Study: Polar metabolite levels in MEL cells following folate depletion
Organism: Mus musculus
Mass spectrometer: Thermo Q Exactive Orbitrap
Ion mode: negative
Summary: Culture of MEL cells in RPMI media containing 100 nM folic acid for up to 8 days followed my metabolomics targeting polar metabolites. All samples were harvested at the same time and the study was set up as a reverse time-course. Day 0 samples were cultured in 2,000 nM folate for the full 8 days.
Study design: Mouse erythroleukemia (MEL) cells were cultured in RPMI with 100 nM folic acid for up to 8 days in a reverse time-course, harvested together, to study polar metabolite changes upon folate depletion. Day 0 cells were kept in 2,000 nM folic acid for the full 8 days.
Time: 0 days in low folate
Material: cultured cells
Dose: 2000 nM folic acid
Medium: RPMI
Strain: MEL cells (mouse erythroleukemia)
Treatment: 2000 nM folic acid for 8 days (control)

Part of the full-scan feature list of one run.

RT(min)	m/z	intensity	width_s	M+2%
8.59	189.077	2.0e5	16	-
8.59	269.015	1.9e5	11	-
8.59	245.126	1.7e5	14	-
8.59	73.030	1.7e5	14	-
8.59	230.004	1.2e5	11	-
8.59	352.059	1.1e5	11	-
8.59	108.938	9.6e4	11	-
8.59	156.968	8.6e4	11	-
8.59	228.879	7.5e4	14	-
8.59	161.026	7.1e4	9	-
8.59	78.919	6.8e4	14	-
8.59	135.082	6.6e4	9	-
8.59	217.048	5.9e4	9	-
8.59	164.837	5.4e4	9	-
8.63	330.920	4.5e5	14	41
8.63	136.863	2.3e5	57	-
8.63	348.088	2.1e5	11	-
8.63	152.884	1.9e5	11	-
8.63	238.008	1.8e5	11	-
8.63	244.005	1.5e5	27	-
8.63	97.001	7.7e4	11	-
8.63	88.988	5.3e4	11	-
8.67	198.955	4.2e5	14	-
8.67	96.922	2.8e5	27	-
8.67	372.972	2.4e5	14	-
8.67	293.998	2.0e5	11	-
8.67	312.909	2.0e5	14	-
8.67	110.899	1.7e5	27	-
8.67	112.923	1.6e5	14	-
8.67	150.887	1.6e5	9	-
8.67	390.983	1.6e5	11	-
8.67	313.005	1.5e5	16	-
8.67	162.041	1.3e5	11	-
8.67	253.024	1.0e5	9	-
8.67	208.047	1.0e5	9	-
8.67	329.924	9.6e4	11	-
8.67	187.098	6.4e4	9	-
8.70	252.942	3.8e5	16	-
8.70	126.904	2.1e5	32	-
8.70	148.864	1.8e5	20	-
8.70	358.127	1.7e5	14	-
8.70	248.055	1.6e5	23	-
8.70	254.939	1.6e5	11	-
8.74	326.066	5.1e5	16	-
8.74	246.058	4.5e5	27	-
8.74	319.008	4.2e5	18	-
8.74	283.031	3.7e5	14	-
8.74	290.089	3.3e5	16	-
8.74	108.902	2.8e5	30	-
8.74	321.005	1.9e5	11	-
8.74	217.017	1.5e5	21	-
8.74	318.011	1.2e5	9	-
8.74	134.884	1.1e5	11	-
8.74	339.201	9.7e4	11	-
8.78	288.910	3.1e5	16	-
8.78	145.009	2.0e5	9	-
8.78	99.970	1.6e5	23	-
8.78	111.020	6.2e4	9	-
8.82	216.994	3.2e5	23	-
8.82	134.046	1.5e5	20	-
8.82	182.988	1.5e5	25	-
8.82	120.013	1.5e5	9	-
8.82	227.113	1.4e5	9	-
8.82	364.891	1.3e5	9	-
8.82	97.002	7.8e4	11	-
8.82	114.020	7.1e4	9	-
8.86	212.003	3.3e5	23	-
8.86	209.935	3.2e5	16	-
8.86	196.986	2.4e5	20	-
8.86	232.925	2.0e5	16	-
8.86	268.902	1.5e5	11	-
8.86	132.955	1.4e5	25	-
8.86	166.009	1.3e5	16	-
8.86	154.993	1.0e5	23	-
8.86	127.015	9.8e4	18	-
8.86	168.833	7.6e4	9	-
8.86	511.103	6.2e4	5	-
8.89	130.958	4.1e5	27	-
8.89	116.036	3.6e5	41	-
8.89	74.940	3.5e5	20	-
8.89	152.996	3.4e5	29	-
8.89	164.012	3.3e5	20	-
8.89	129.056	2.9e5	41	-
8.89	168.013	2.9e5	25	-
8.89	142.051	2.6e5	39	-
8.89	152.989	1.9e5	20	-
8.89	154.999	1.7e5	23	-
8.89	253.057	1.5e5	7	-
8.89	344.077	1.4e5	9	-
8.89	156.031	1.2e5	18	-
8.89	138.015	9.3e4	9	-
8.89	140.976	7.4e4	14	-
8.93	162.843	3.5e5	16	-
8.93	329.154	2.6e5	14	-
8.93	98.974	2.6e5	29	-
8.93	118.015	2.6e5	18	-
8.93	164.840	2.5e5	23	-
8.93	158.083	2.3e5	25	-
8.93	551.173	2.2e5	9	-
8.93	347.076	2.2e5	18	-
